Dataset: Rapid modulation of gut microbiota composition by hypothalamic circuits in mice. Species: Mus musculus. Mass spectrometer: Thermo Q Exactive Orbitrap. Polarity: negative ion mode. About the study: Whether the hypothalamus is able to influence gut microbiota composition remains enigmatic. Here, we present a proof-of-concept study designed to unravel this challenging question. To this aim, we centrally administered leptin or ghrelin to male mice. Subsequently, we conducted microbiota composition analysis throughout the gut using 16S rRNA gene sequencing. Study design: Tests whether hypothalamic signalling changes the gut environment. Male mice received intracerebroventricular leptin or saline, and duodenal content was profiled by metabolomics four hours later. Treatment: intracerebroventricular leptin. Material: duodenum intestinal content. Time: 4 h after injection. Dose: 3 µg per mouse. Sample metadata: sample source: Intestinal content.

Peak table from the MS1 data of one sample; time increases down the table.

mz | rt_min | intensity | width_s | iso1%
320.1174 | 3.30 | 7.9e5 | 13 | -
296.9815 | 3.30 | 6.0e5 | 16 | -
364.1801 | 3.30 | 5.7e5 | 13 | -
128.0705 | 3.30 | 5.4e5 | 13 | -
164.9873 | 3.30 | 5.2e5 | 13 | -
545.2774 | 3.30 | 5.2e5 | 10 | -
124.5756 | 3.30 | 4.5e5 | 13 | -
531.2987 | 3.30 | 4.2e5 | 13 | -
527.2679 | 3.30 | 4.0e5 | 10 | -
378.1593 | 3.30 | 3.8e5 | 13 | -
130.9312 | 3.30 | 3.6e5 | 19 | -
334.1331 | 3.30 | 2.6e5 | 16 | -
96.0099 | 3.30 | 2.6e5 | 39 | -
223.0649 | 3.30 | 1.8e5 | 10 | -
178.9782 | 3.30 | 1.7e5 | 127 | -
183.0501 | 3.30 | 1.4e5 | 16 | -
128.3212 | 3.30 | 1.4e5 | 10 | -
118.9053 | 3.30 | 1.4e5 | 23 | -
136.8928 | 3.30 | 1.3e5 | 13 | -
84.9436 | 3.30 | 1.3e5 | 16 | -
166.0156 | 3.30 | 1.2e5 | 29 | -
302.1357 | 3.30 | 1.0e5 | 13 | -
127.0162 | 3.30 | 9.4e4 | 39 | -
294.1017 | 3.30 | 9.1e4 | 16 | -
301.0154 | 3.30 | 8.3e4 | 13 | -
162.8951 | 3.30 | 7.2e4 | 20 | -
137.0005 | 3.30 | 7.2e4 | 33 | -
160.8980 | 3.30 | 6.9e4 | 19 | -
154.9997 | 3.30 | 6.0e4 | 13 | -
155.0473 | 3.30 | 5.5e4 | 23 | -
115.9220 | 3.30 | 5.4e4 | 75 | -
152.9969 | 3.30 | 4.4e4 | 33 | -
171.0673 | 3.30 | 4.2e4 | 39 | -
129.0321 | 3.30 | 4.1e4 | 62 | -
214.0186 | 3.35 | 7.3e5 | 13 | -
510.2886 | 3.35 | 6.1e5 | 10 | 40
133.0154 | 3.35 | 5.2e5 | 13 | -
379.2129 | 3.35 | 5.1e5 | 13 | -
498.3197 | 3.35 | 5.0e5 | 16 | -
554.3166 | 3.35 | 4.9e5 | 13 | -
381.1014 | 3.35 | 4.9e5 | 13 | -
220.9628 | 3.35 | 4.7e5 | 13 | -
66.0097 | 3.35 | 4.0e5 | 101 | -
134.8959 | 3.35 | 3.8e5 | 16 | -
695.4680 | 3.35 | 3.8e5 | 20 | 46
310.9317 | 3.35 | 3.0e5 | 13 | -
318.1019 | 3.35 | 2.9e5 | 13 | -
231.9319 | 3.35 | 2.7e5 | 23 | -
84.0096 | 3.35 | 2.6e5 | 13 | -
183.0057 | 3.35 | 2.4e5 | 49 | -
325.1842 | 3.35 | 2.4e5 | 16 | -
225.0444 | 3.35 | 2.4e5 | 10 | -
174.0240 | 3.35 | 2.3e5 | 13 | -
484.2739 | 3.35 | 2.3e5 | 10 | -
529.2838 | 3.35 | 2.2e5 | 13 | -
698.3728 | 3.35 | 2.1e5 | 13 | -
723.4983 | 3.35 | 2.1e5 | 33 | 66
120.9977 | 3.35 | 2.0e5 | 13 | -
393.1954 | 3.35 | 2.0e5 | 19 | -
221.0131 | 3.35 | 1.9e5 | 16 | -
308.1174 | 3.35 | 1.9e5 | 13 | -
362.1644 | 3.35 | 1.8e5 | 16 | -
88.9886 | 3.35 | 1.8e5 | 13 | -
63.9926 | 3.35 | 1.8e5 | 13 | -
395.2079 | 3.35 | 1.7e5 | 16 | -
553.3369 | 3.35 | 1.7e5 | 16 | -
96.9610 | 3.35 | 1.6e5 | 16 | -
444.2069 | 3.35 | 1.6e5 | 13 | -
311.1685 | 3.35 | 1.5e5 | 13 | -
690.3195 | 3.35 | 1.5e5 | 16 | -
160.0626 | 3.35 | 1.4e5 | 16 | -
107.9950 | 3.35 | 1.4e5 | 13 | -
116.9084 | 3.35 | 1.3e5 | 16 | -
133.0518 | 3.35 | 1.3e5 | 13 | -
72.9932 | 3.35 | 1.3e5 | 20 | -
100.0049 | 3.35 | 1.2e5 | 23 | -
221.0305 | 3.35 | 1.2e5 | 39 | -
114.0209 | 3.35 | 1.1e5 | 23 | -
339.2003 | 3.35 | 1.0e5 | 16 | -
122.9771 | 3.35 | 1.0e5 | 13 | -
62.9853 | 3.35 | 9.6e4 | 16 | -
126.0209 | 3.35 | 9.0e4 | 36 | -
190.0190 | 3.35 | 8.7e4 | 23 | -
178.8813 | 3.35 | 8.4e4 | 16 | -
179.0359 | 3.35 | 8.0e4 | 13 | -
225.0884 | 3.35 | 7.8e4 | 13 | -
509.3310 | 3.35 | 7.7e4 | 13 | -
69.0094 | 3.35 | 7.6e4 | 39 | -
719.4675 | 3.35 | 7.1e4 | 29 | -
191.0204 | 3.35 | 5.7e4 | 32 | -
173.0471 | 3.35 | 4.0e4 | 20 | -
120.9025 | 3.35 | 3.7e4 | 29 | -
178.0268 | 3.35 | 3.4e4 | 108 | -
167.0393 | 3.40 | 4.1e5 | 13 | -
235.0493 | 3.40 | 4.1e5 | 13 | -
241.0124 | 3.40 | 4.1e5 | 19 | -
218.0133 | 3.40 | 3.0e5 | 13 | -
262.0679 | 3.40 | 2.3e5 | 13 | -
159.0310 | 3.40 | 2.2e5 | 16 | -
238.0214 | 3.40 | 1.8e5 | 20 | -
243.0091 | 3.40 | 1.6e5 | 19 | -
208.9863 | 3.40 | 1.4e5 | 16 | -
237.0456 | 3.40 | 1.4e5 | 13 | -
406.1545 | 3.40 | 1.3e5 | 16 | -
91.9915 | 3.40 | 1.2e5 | 36 | -
318.1129 | 3.40 | 1.1e5 | 13 | -
199.0383 | 3.40 | 1.0e5 | 20 | -
183.0340 | 3.40 | 8.8e4 | 13 | -
85.0048 | 3.40 | 5.5e4 | 33 | -
118.0523 | 3.40 | 5.2e4 | 49 | -
85.0299 | 3.40 | 4.2e4 | 49 | -
132.8691 | 3.46 | 7.6e5 | 23 | -
467.1922 | 3.46 | 6.1e5 | 16 | 20
187.0201 | 3.46 | 5.4e5 | 16 | -
144.0678 | 3.46 | 4.8e5 | 16 | -
170.0470 | 3.46 | 2.3e5 | 13 | -
224.0337 | 3.46 | 1.7e5 | 10 | -
90.9816 | 3.46 | 1.4e5 | 43 | -
189.0541 | 3.46 | 8.8e4 | 13 | -
421.1837 | 3.46 | 6.6e4 | 16 | -
327.0949 | 3.46 | 6.4e4 | 17 | -
188.9505 | 3.46 | 5.3e4 | 23 | -
170.0549 | 3.46 | 4.1e4 | 20 | -
159.8704 | 3.46 | 3.9e4 | 36 | -
251.0521 | 3.51 | 5.8e5 | 17 | -
131.0361 | 3.51 | 2.5e5 | 33 | -
239.0775 | 3.51 | 2.1e5 | 13 | -
263.0381 | 3.51 | 1.1e5 | 13 | -
74.0249 | 3.51 | 9.8e4 | 10 | -
188.0363 | 3.51 | 9.4e4 | 16 | -
645.3441 | 3.51 | 8.1e4 | 13 | -
697.4830 | 3.51 | 7.8e4 | 23 | -
182.9223 | 3.51 | 6.7e4 | 43 | -
135.0212 | 3.51 | 5.3e4 | 33 | -
101.0255 | 3.51 | 4.8e4 | 33 | -
182.9729 | 3.51 | 4.4e4 | 39 | -
187.0428 | 3.51 | 3.9e4 | 26 | -
153.0238 | 3.51 | 3.6e4 | 20 | -
115.0413 | 3.51 | 3.2e4 | 20 | -
403.3068 | 3.51 | 2.3e4 | 20 | -
149.0465 | 3.57 | 8.2e5 | 26 | -
182.9980 | 3.57 | 3.2e5 | 42 | -
116.0366 | 3.57 | 2.6e5 | 23 | -
247.0629 | 3.57 | 5.5e4 | 17 | -
146.0373 | 3.57 | 5.0e4 | 49 | -
161.0113 | 3.57 | 4.5e4 | 17 | -
163.9094 | 3.57 | 4.4e4 | 39 | -
122.0261 | 3.57 | 4.2e4 | 121 | -
229.0870 | 3.57 | 4.1e4 | 33 | -
166.0519 | 3.57 | 3.1e4 | 33 | -
169.0516 | 3.62 | 3.5e5 | 42 | -
850.3690 | 3.62 | 1.1e5 | 17 | -
229.0098 | 3.62 | 8.9e4 | 176 | -
286.0413 | 3.62 | 5.1e4 | 17 | -
134.0373 | 3.62 | 2.4e4 | 33 | -
134.8663 | 3.68 | 7.1e5 | 33 | -
136.8644 | 3.68 | 3.4e5 | 33 | -
671.4659 | 3.68 | 3.2e5 | 39 | 34
155.8753 | 3.68 | 2.6e5 | 39 | -
414.0648 | 3.68 | 2.5e5 | 13 | -
268.0306 | 3.68 | 1.9e5 | 23 | -
699.4991 | 3.68 | 1.9e5 | 49 | 45
236.0052 | 3.68 | 1.6e5 | 20 | -
124.9853 | 3.68 | 1.5e5 | 13 | -
157.8732 | 3.68 | 1.4e5 | 39 | -
63.9925 | 3.68 | 1.3e5 | 17 | -
187.8616 | 3.68 | 1.2e5 | 17 | -
339.0138 | 3.68 | 7.7e4 | 10 | -
189.8586 | 3.68 | 7.5e4 | 23 | -
140.0366 | 3.68 | 7.2e4 | 43 | -
232.0463 | 3.68 | 6.7e4 | 13 | -
485.1661 | 3.68 | 6.4e4 | 16 | -
392.1413 | 3.68 | 6.2e4 | 23 | -
164.0477 | 3.68 | 5.0e4 | 36 | -
246.9411 | 3.68 | 4.9e4 | 16 | -
485.2214 | 3.68 | 4.7e4 | 43 | -
121.9144 | 3.68 | 4.5e4 | 17 | -
62.0013 | 3.68 | 4.3e4 | 13 | -
154.0270 | 3.68 | 4.2e4 | 26 | -
762.4957 | 3.68 | 4.2e4 | 13 | -
194.9896 | 3.68 | 3.8e4 | 42 | -
139.0161 | 3.68 | 3.8e4 | 46 | -
182.0310 | 3.68 | 2.6e4 | 17 | -
232.0651 | 3.73 | 8.2e5 | 13 | -
131.0474 | 3.73 | 6.3e5 | 13 | -
280.0783 | 3.73 | 2.6e5 | 13 | -
367.0932 | 3.73 | 2.4e5 | 13 | -
248.0778 | 3.73 | 1.7e5 | 13 | -
150.0363 | 3.73 | 1.4e5 | 16 | -
302.1357 | 3.73 | 1.1e5 | 17 | -
217.0835 | 3.73 | 1.1e5 | 13 | -
330.0243 | 3.73 | 9.4e4 | 20 | -
148.0251 | 3.73 | 6.8e4 | 16 | -
136.0528 | 3.73 | 5.6e4 | 43 | -
734.4618 | 3.73 | 4.8e4 | 13 | -
138.8614 | 3.73 | 4.6e4 | 43 | -
492.2268 | 3.73 | 4.0e4 | 13 | -
149.9893 | 3.73 | 3.6e4 | 20 | -
379.1630 | 3.73 | 3.1e4 | 16 | -
90.9879 | 3.73 | 2.8e4 | 46 | -
